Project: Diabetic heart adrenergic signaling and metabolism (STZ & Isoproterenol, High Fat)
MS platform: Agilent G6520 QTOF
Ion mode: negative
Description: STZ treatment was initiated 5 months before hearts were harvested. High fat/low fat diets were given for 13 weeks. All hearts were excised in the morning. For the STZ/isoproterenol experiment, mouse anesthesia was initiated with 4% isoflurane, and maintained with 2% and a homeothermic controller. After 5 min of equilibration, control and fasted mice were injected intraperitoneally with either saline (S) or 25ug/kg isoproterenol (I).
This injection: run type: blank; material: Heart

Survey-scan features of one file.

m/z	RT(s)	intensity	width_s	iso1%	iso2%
622.108	1311	2.8e3	53	-	-
229.071	1311	2.2e3	67	-	-
941.177	1311	2.2e3	48	-	-
225.074	1312	3.4e3	69	11	-
145.089	1314	2.9e3	68	-	-
336.035	1315	2.1e3	74	-	-
269.062	1316	2.5e3	67	-	-
185.083	1325	1.6e3	67	-	-
272.870	1340	1.6e3	14	26	33
194.898	1341	4.0e3	13	-	-
205.024	1344	5.5e3	8	7	-
117.011	1344	2.2e3	10	-	-
145.005	1344	1.5e3	8	-	-
198.944	1345	2.1e3	25	-	-
275.006	1346	2.6e3	12	-	-
154.987	1347	2.7e3	16	-	-
275.003	1347	2.2e3	12	-	-
411.060	1350	4.7e3	16	-	-
147.021	1352	5.4e3	16	11	-
767.309	1352	2.3e3	24	-	-
67.014	1352	2.0e3	17	-	-
307.065	1353	2.2e3	22	-	-
426.994	1353	1.5e3	9	-	-
405.012	1354	4.7e3	9	16	-
450.930	1354	3.4e3	18	29	18
228.962	1354	2.2e3	11	-	-
391.016	1354	1.6e3	11	-	-
87.003	1355	4.2e3	16	-	-
270.947	1355	2.2e3	13	-	-
116.018	1355	1.9e3	16	-	-
425.075	1355	1.8e3	17	28	-
248.966	1355	1.8e3	16	-	-
767.811	1356	1.4e3	19	-	-
206.956	1359	1.7e3	8	-	-
184.975	1360	3.4e3	9	-	-
766.809	1360	2.9e3	21	-	-
238.975	1368	1.7e3	4	-	-
194.928	1369	1.7e3	17	-	-
450.931	1370	1.5e3	28	-	-
138.932	1377	1.9e3	246	-	-
